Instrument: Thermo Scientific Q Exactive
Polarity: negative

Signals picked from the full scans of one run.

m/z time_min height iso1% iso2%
498.955 14.48 3.8e5 - -
755.957 14.48 3.6e5 - -
752.911 14.48 3.6e5 - -
484.919 14.48 3.2e5 - -
506.900 14.48 3.2e5 - -
837.958 14.48 3.1e5 - -
604.473 14.48 3.0e5 - -
342.895 14.48 2.8e5 - -
836.945 14.48 1.9e5 - -
96.939 14.48 1.6e5 - -
797.000 14.50 8.0e5 58 -
621.960 14.50 5.8e5 - -
849.980 14.50 5.6e5 - -
298.931 14.50 5.1e5 - -
739.499 14.50 4.8e5 - -
821.503 14.50 4.5e5 - -
862.504 14.50 3.8e5 - -
526.987 14.50 3.7e5 - -
673.026 14.50 2.9e5 - -
805.026 14.50 2.9e5 - -
662.961 14.50 2.8e5 - -
902.961 14.50 2.8e5 - -
97.026 14.50 2.2e5 - -
389.290 14.50 1.5e5 - -
551.491 14.50 1.4e5 - -
320.913 14.50 1.3e5 - -
932.483 14.50 1.3e5 - -
85.595 14.50 1.1e5 - -
118.969 14.53 7.2e5 - -
944.507 14.53 4.3e5 - -
920.501 14.53 3.2e5 - -
961.002 14.53 2.5e5 - -
471.008 14.53 1.6e5 - -
96.939 14.53 1.2e5 - -
141.074 14.55 7.7e5 - -
468.697 14.55 7.6e5 - -
562.971 14.55 7.1e5 - -
221.030 14.55 5.5e5 - -
627.975 14.55 4.8e5 - -
633.493 14.55 4.4e5 - -
931.981 14.55 4.2e5 - -
424.982 14.55 2.9e5 - -
530.970 14.55 2.6e5 - -
140.977 14.55 1.8e5 - -
265.074 14.55 1.4e5 - -
604.515 14.57 5.7e5 - -
551.445 14.57 5.6e5 - -
580.958 14.57 4.2e5 - -
693.975 14.57 3.8e5 - -
633.543 14.57 3.4e5 - -
509.988 14.57 3.3e5 - -
861.962 14.57 3.0e5 - -
126.904 14.57 1.5e5 - -
897.498 14.59 4.6e5 - -
977.019 14.59 2.9e5 - -
586.998 14.59 1.3e5 - -
472.003 14.59 1.3e5 - -
880.549 14.59 1.1e5 - -
82.003 14.61 6.9e5 - -
686.478 14.61 5.7e5 - -
690.992 14.61 2.7e5 - -
833.483 14.61 1.5e5 - -
616.496 14.64 6.5e5 - -
920.085 14.64 6.1e5 - -
570.986 14.64 4.9e5 - -
890.981 14.64 4.8e5 80 -
851.025 14.64 4.8e5 - -
122.985 14.64 4.7e5 - -
225.994 14.64 3.7e5 - -
809.481 14.64 3.4e5 - -
974.028 14.64 3.1e5 - -
286.991 14.64 2.9e5 - -
97.346 14.64 1.2e5 - -
577.548 14.64 1.2e5 - -
308.031 14.66 5.1e5 - -
488.088 14.66 1.7e5 - -
143.023 14.68 8.0e5 - -
570.092 14.68 4.4e5 - -
292.003 14.68 2.9e5 - -
698.498 14.70 7.1e5 52 -
124.001 14.70 6.6e5 - -
985.507 14.70 1.8e5 - -
714.418 14.70 1.8e5 - -
511.026 14.70 1.3e5 - -
551.435 14.72 5.8e5 - -
633.533 14.72 3.9e5 - -
781.002 14.72 3.1e5 - -
470.356 14.72 9.8e4 - -
823.007 14.75 4.4e5 - -
621.007 14.75 3.4e5 - -
155.032 14.75 3.3e5 - -
873.983 14.75 2.6e5 - -
691.185 14.75 2.5e5 - -
717.014 14.75 1.3e5 - -
554.039 14.77 7.9e5 - -
703.011 14.77 6.2e5 53 -
785.013 14.77 6.2e5 59 -
744.012 14.77 5.8e5 56 -
944.005 14.77 5.7e5 - -
662.009 14.77 4.6e5 - -
905.009 14.77 4.1e5 - -
715.497 14.77 4.0e5 - -
576.997 14.77 3.7e5 - -
715.647 14.77 3.1e5 - -
608.990 14.77 3.0e5 - -
961.501 14.77 2.8e5 - -
616.997 14.77 2.8e5 - -
265.016 14.77 1.9e5 - -
919.999 14.79 5.9e5 - -
832.981 14.79 3.1e5 - -
867.516 14.79 2.7e5 - -
592.492 14.79 2.6e5 - -
850.484 14.79 2.4e5 - -
949.519 14.79 1.2e5 - -
85.595 14.79 1.2e5 - -
550.619 14.81 7.3e5 - -
141.966 14.81 6.0e5 - -
455.013 14.81 5.8e5 - -
632.527 14.81 4.2e5 - -
908.017 14.81 3.8e5 - -
619.018 14.81 3.7e5 - -
903.505 14.81 3.5e5 - -
374.004 14.81 3.4e5 - -
701.022 14.81 3.0e5 - -
563.012 14.81 3.0e5 - -
305.854 14.81 2.8e5 - -
714.433 14.81 2.8e5 - -
472.003 14.81 2.6e5 - -
955.986 14.81 1.6e5 - -
887.028 14.81 1.5e5 - -
797.960 14.81 1.4e5 - -
223.916 14.81 1.4e5 - -
469.359 14.84 7.7e5 - -
826.015 14.84 5.8e5 - -
769.022 14.84 5.6e5 - -
537.016 14.84 4.8e5 - -
709.978 14.84 4.5e5 - -
551.453 14.84 4.4e5 - -
756.498 14.84 4.1e5 - -
810.023 14.84 3.9e5 - -
646.017 14.84 3.3e5 - -
674.495 14.84 3.2e5 - -
633.552 14.84 3.0e5 - -
633.493 14.84 1.5e5 - -
636.043 14.86 5.2e5 - -
144.024 14.86 5.2e5 - -
987.011 14.86 1.6e5 - -
203.032 14.86 1.1e5 - -
686.477 14.88 4.2e5 - -
387.785 14.88 2.6e5 - -
745.013 14.88 1.2e5 - -
504.995 14.88 1.2e5 - -
125.993 14.88 1.1e5 - -
468.711 14.90 7.8e5 - -
82.003 14.90 6.1e5 - -
780.500 14.90 6.1e5 - -
650.012 14.90 3.5e5 39 -
732.016 14.90 2.4e5 - -
673.026 14.90 1.3e5 - -
727.477 14.90 1.1e5 - -
404.003 14.92 5.1e5 - -
142.075 14.92 4.8e5 - -
926.965 14.92 4.4e5 - -
672.969 14.92 2.8e5 - -
534.492 14.92 2.3e5 - -
322.000 14.92 2.3e5 - -
836.977 14.92 2.3e5 - -
238.994 14.94 7.8e5 6 -
668.976 14.94 5.6e5 - -
411.990 14.94 5.1e5 - -
778.991 14.94 4.0e5 - -
590.966 14.94 2.5e5 - -
754.974 14.94 2.5e5 - -
562.970 14.94 2.3e5 - -
494.994 14.94 2.2e5 - -
586.974 14.94 1.9e5 - -
762.960 14.97 3.4e5 - -
844.962 14.97 3.4e5 - -
791.980 14.97 3.1e5 - -
680.956 14.97 3.0e5 - -
545.970 14.97 1.8e5 - -
594.989 14.97 1.8e5 - -
614.985 14.99 5.3e5 - -
550.948 14.99 4.8e5 - -
390.000 14.99 4.6e5 - -
360.989 14.99 4.6e5 - -
532.982 14.99 4.4e5 - -
182.012 14.99 4.1e5 - -
307.997 14.99 3.1e5 - -
442.992 14.99 3.0e5 - -
658.975 14.99 2.3e5 - -
508.963 14.99 2.0e5 - -
512.985 14.99 1.6e5 - -
462.937 14.99 1.5e5 - -
524.995 14.99 1.5e5 - -
201.020 15.01 5.6e5 - -
450.979 15.01 5.3e5 - -
200.054 15.01 2.3e5 - -
544.940 15.01 1.5e5 - -
333.028 15.01 1.1e5 - -
